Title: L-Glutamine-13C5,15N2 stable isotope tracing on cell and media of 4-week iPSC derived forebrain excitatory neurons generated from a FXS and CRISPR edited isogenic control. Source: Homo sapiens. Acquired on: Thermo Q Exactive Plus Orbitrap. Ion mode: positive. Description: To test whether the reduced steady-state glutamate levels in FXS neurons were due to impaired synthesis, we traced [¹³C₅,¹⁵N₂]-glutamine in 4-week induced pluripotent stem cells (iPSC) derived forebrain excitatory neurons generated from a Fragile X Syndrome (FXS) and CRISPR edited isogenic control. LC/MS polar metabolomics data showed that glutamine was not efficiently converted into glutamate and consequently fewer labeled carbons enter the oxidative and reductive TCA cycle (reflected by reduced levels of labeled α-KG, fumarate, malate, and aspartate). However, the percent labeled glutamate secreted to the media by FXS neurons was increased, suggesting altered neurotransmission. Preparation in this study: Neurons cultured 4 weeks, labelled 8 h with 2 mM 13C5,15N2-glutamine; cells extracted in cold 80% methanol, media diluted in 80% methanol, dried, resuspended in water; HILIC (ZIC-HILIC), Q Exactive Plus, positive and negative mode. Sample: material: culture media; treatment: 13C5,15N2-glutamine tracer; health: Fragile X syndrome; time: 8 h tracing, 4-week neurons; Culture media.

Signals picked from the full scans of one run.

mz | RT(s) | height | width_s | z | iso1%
135.117 | 849 | 4.9e4 | 38 | - | -
310.216 | 849 | 4.8e4 | 45 | - | -
311.269 | 849 | 4.7e4 | 32 | - | -
212.087 | 849 | 4.2e4 | 26 | - | -
198.001 | 849 | 3.8e4 | 13 | - | -
177.113 | 851 | 4.9e4 | 94 | - | -
188.092 | 851 | 4.7e4 | 46 | - | -
111.075 | 851 | 3.9e4 | 9 | - | -
75.064 | 851 | 3.6e4 | 12 | - | -
191.093 | 852 | 4.7e4 | 22 | - | -
358.233 | 852 | 4.7e4 | 26 | - | -
136.112 | 852 | 4.5e4 | 35 | - | -
155.093 | 852 | 4.5e4 | 14 | - | -
197.092 | 852 | 3.2e4 | 10 | - | -
154.123 | 853 | 8.2e4 | 339 | - | -
121.076 | 853 | 5.4e4 | 93 | - | -
164.107 | 853 | 5.2e4 | 124 | - | -
388.181 | 853 | 4.5e4 | 23 | - | -
212.128 | 853 | 4.1e4 | 19 | - | -
204.123 | 853 | 4.0e4 | 23 | - | -
182.024 | 853 | 4.0e4 | 46 | - | -
193.122 | 853 | 3.9e4 | 19 | - | -
114.105 | 853 | 3.5e4 | 52 | - | -
250.051 | 855 | 9.4e4 | 101 | - | -
168.077 | 855 | 7.8e4 | 204 | - | -
160.181 | 855 | 7.0e4 | 153 | - | -
181.031 | 855 | 6.3e4 | 58 | - | -
212.085 | 855 | 5.7e4 | 110 | - | -
75.094 | 855 | 5.2e4 | 135 | - | -
126.075 | 855 | 4.3e4 | 33 | - | -
297.242 | 855 | 4.3e4 | 26 | - | -
365.207 | 855 | 3.8e4 | 7 | - | -
99.075 | 855 | 3.4e4 | 13 | - | -
179.093 | 856 | 7.8e4 | 181 | - | -
83.050 | 856 | 5.5e4 | 25 | - | -
194.154 | 856 | 4.9e4 | 54 | - | -
117.139 | 856 | 4.6e4 | 97 | - | -
171.076 | 856 | 4.4e4 | 14 | - | -
174.149 | 856 | 4.2e4 | 93 | - | -
141.091 | 856 | 4.0e4 | 23 | - | -
340.884 | 856 | 3.7e4 | 17 | - | -
180.045 | 858 | 9.8e4 | 330 | - | -
260.072 | 858 | 5.3e4 | 67 | - | -
133.076 | 858 | 4.5e4 | 39 | - | -
195.113 | 858 | 4.2e4 | 49 | - | -
130.123 | 859 | 8.9e4 | 61 | - | -
137.107 | 859 | 5.9e4 | 117 | - | -
79.042 | 859 | 5.2e4 | 114 | - | -
106.053 | 859 | 4.7e4 | 29 | - | -
159.157 | 859 | 4.7e4 | 23 | - | -
203.184 | 859 | 3.8e4 | 16 | - | -
244.098 | 861 | 1.4e5 | 299 | - | -
120.102 | 861 | 7.2e4 | 80 | - | -
400.244 | 861 | 6.2e4 | 83 | - | -
239.932 | 861 | 6.0e4 | 169 | - | -
172.112 | 861 | 5.8e4 | 77 | - | -
117.091 | 861 | 5.6e4 | 162 | - | -
149.096 | 861 | 4.9e4 | 106 | - | -
165.077 | 861 | 4.9e4 | 55 | - | -
125.096 | 861 | 3.9e4 | 9 | - | -
139.075 | 861 | 3.4e4 | 12 | - | -
127.050 | 862 | 7.8e4 | 328 | - | -
142.061 | 862 | 5.4e4 | 90 | - | -
162.113 | 862 | 5.2e4 | 74 | - | -
112.062 | 862 | 4.6e4 | 19 | - | -
127.123 | 862 | 4.3e4 | 38 | - | -
170.081 | 862 | 3.9e4 | 20 | - | -
190.144 | 862 | 3.6e4 | 12 | - | -
183.113 | 864 | 5.0e4 | 96 | - | -
167.154 | 864 | 4.5e4 | 93 | - | -
212.106 | 864 | 4.1e4 | 55 | - | -
258.243 | 864 | 4.1e4 | 16 | - | -
111.075 | 864 | 4.0e4 | 9 | - | -
192.138 | 865 | 5.0e4 | 133 | - | -
177.127 | 865 | 4.4e4 | 27 | - | -
122.060 | 865 | 4.2e4 | 48 | - | -
197.092 | 865 | 4.1e4 | 35 | - | -
196.126 | 865 | 3.9e4 | 26 | - | -
159.077 | 866 | 4.6e4 | 72 | - | -
185.129 | 866 | 4.5e4 | 30 | - | -
183.102 | 866 | 4.2e4 | 65 | - | -
112.040 | 868 | 4.7e4 | 14 | - | -
115.070 | 868 | 4.7e4 | 116 | - | -
200.165 | 868 | 4.3e4 | 48 | - | -
232.170 | 868 | 3.9e4 | 27 | - | -
173.117 | 868 | 3.3e4 | 12 | - | -
126.078 | 869 | 5.0e4 | 26 | - | -
212.128 | 869 | 4.7e4 | 12 | - | -
209.190 | 869 | 4.3e4 | 32 | - | -
198.149 | 869 | 4.1e4 | 25 | - | -
351.937 | 869 | 4.0e4 | 12 | - | -
389.345 | 869 | 3.8e4 | 13 | - | -
392.287 | 869 | 3.6e4 | 16 | - | -
198.001 | 871 | 4.8e4 | 30 | - | -
238.180 | 871 | 4.6e4 | 54 | - | -
182.118 | 871 | 4.3e4 | 87 | - | -
206.190 | 871 | 4.2e4 | 16 | - | -
300.892 | 871 | 3.8e4 | 35 | - | -
121.101 | 872 | 4.3e4 | 19 | - | -
202.144 | 872 | 3.6e4 | 10 | - | -
86.084 | 872 | 3.4e4 | 17 | - | -
429.279 | 874 | 4.9e4 | 16 | - | -
201.160 | 874 | 4.7e4 | 54 | - | -
198.128 | 874 | 4.5e4 | 75 | - | -
163.087 | 874 | 3.1e4 | 16 | - | -
94.046 | 875 | 6.4e4 | 26 | - | -
221.074 | 875 | 4.9e4 | 112 | - | -
132.150 | 875 | 3.7e4 | 14 | - | -
141.091 | 878 | 4.5e4 | 9 | - | -
171.077 | 878 | 4.1e4 | 12 | - | -
214.180 | 878 | 4.0e4 | 9 | - | -
197.154 | 878 | 3.8e4 | 20 | - | -
251.200 | 878 | 3.6e4 | 12 | - | -
297.242 | 878 | 3.6e4 | 10 | - | -
113.060 | 879 | 5.5e4 | 139 | - | -
340.268 | 879 | 5.2e4 | 153 | - | -
107.086 | 879 | 4.2e4 | 9 | - | -
123.117 | 879 | 3.4e4 | 25 | - | -
156.991 | 881 | 6.9e4 | 240 | - | -
133.101 | 881 | 5.4e4 | 110 | - | -
96.064 | 881 | 4.1e4 | 14 | - | -
193.122 | 881 | 4.0e4 | 46 | - | -
185.117 | 881 | 3.3e4 | 13 | - | -
213.123 | 882 | 5.7e4 | 72 | - | -
135.117 | 882 | 4.6e4 | 64 | - | -
192.175 | 882 | 4.0e4 | 10 | - | -
202.918 | 884 | 3.9e4 | 12 | - | -
340.884 | 885 | 4.6e4 | 48 | - | -
98.080 | 885 | 3.3e4 | 20 | - | -
213.094 | 887 | 4.1e4 | 36 | - | -
133.105 | 887 | 4.0e4 | 19 | - | -
358.233 | 887 | 4.0e4 | 13 | - | -
199.170 | 887 | 3.5e4 | 28 | - | -
114.105 | 887 | 3.4e4 | 14 | - | -
219.989 | 887 | 3.2e4 | 14 | - | -
163.033 | 888 | 6.4e4 | 168 | - | -
173.092 | 888 | 4.1e4 | 46 | - | -
185.165 | 888 | 3.9e4 | 91 | - | -
170.081 | 888 | 3.7e4 | 14 | - | -
125.096 | 888 | 3.3e4 | 14 | - | -
105.070 | 890 | 4.6e4 | 38 | - | -
209.190 | 890 | 4.5e4 | 23 | - | -
173.117 | 890 | 4.2e4 | 36 | - | -
398.265 | 890 | 4.2e4 | 19 | - | -
96.958 | 890 | 4.1e4 | 22 | - | -
122.060 | 890 | 4.1e4 | 51 | - | -
388.181 | 890 | 4.1e4 | 20 | - | -
196.126 | 890 | 4.0e4 | 9 | - | -
171.157 | 890 | 3.5e4 | 29 | - | -
240.143 | 891 | 4.2e4 | 26 | - | -
105.074 | 891 | 4.2e4 | 17 | - | -
290.269 | 892 | 5.2e4 | 90 | - | -
226.180 | 892 | 4.5e4 | 61 | - | -
234.149 | 892 | 4.3e4 | 32 | - | -
389.345 | 892 | 3.9e4 | 17 | - | -
191.180 | 894 | 5.0e4 | 91 | - | -
254.175 | 894 | 4.7e4 | 45 | - | -
186.124 | 894 | 4.0e4 | 23 | - | -
185.117 | 894 | 3.7e4 | 16 | - | -
302.966 | 894 | 3.7e4 | 28 | - | -
182.081 | 894 | 3.6e4 | 9 | - | -
101.035 | 894 | 3.4e4 | 30 | - | -
244.033 | 894 | 3.3e4 | 12 | - | -
211.097 | 895 | 4.7e4 | 22 | - | -
76.040 | 895 | 4.2e4 | 19 | - | -
213.149 | 895 | 3.9e4 | 12 | - | -
180.138 | 895 | 3.7e4 | 46 | - | -
151.035 | 898 | 6.2e4 | 126 | - | -
205.004 | 898 | 3.6e4 | 16 | - | -
83.050 | 900 | 5.1e4 | 91 | - | -
220.118 | 900 | 3.6e4 | 14 | - | -
188.092 | 901 | 4.4e4 | 25 | - | -
195.974 | 901 | 4.2e4 | 48 | - | -
171.077 | 901 | 3.7e4 | 20 | - | -
127.062 | 901 | 3.6e4 | 29 | - | -
197.009 | 903 | 6.4e4 | 81 | - | -
157.989 | 903 | 4.8e4 | 71 | - | -
124.041 | 904 | 2.0e5 | 330 | - | -
82.014 | 904 | 7.1e4 | 224 | - | -
78.956 | 904 | 5.2e4 | 62 | - | -
377.926 | 904 | 3.9e4 | 9 | - | -
200.237 | 904 | 3.5e4 | 16 | - | -
260.072 | 904 | 3.5e4 | 14 | - | -
274.994 | 906 | 4.3e4 | 41 | - | -
206.190 | 906 | 4.2e4 | 46 | - | -
191.093 | 906 | 4.0e4 | 49 | - | -
159.100 | 906 | 3.8e4 | 71 | - | -
187.144 | 906 | 3.5e4 | 12 | - | -
97.992 | 907 | 2.1e5 | 331 | - | -
165.068 | 907 | 1.2e5 | 220 | - | -
75.064 | 907 | 3.4e4 | 12 | - | -
150.055 | 907 | 3.1e4 | 20 | - | -
181.031 | 908 | 6.1e4 | 85 | - | -
230.175 | 908 | 3.3e4 | 6 | - | -
213.149 | 910 | 3.5e4 | 22 | - | -
237.196 | 910 | 3.2e4 | 12 | - | -
141.091 | 911 | 4.2e4 | 36 | - | -
107.086 | 911 | 3.9e4 | 25 | - | -
194.154 | 911 | 3.8e4 | 13 | - | -
140.021 | 911 | 3.7e4 | 7 | - | -
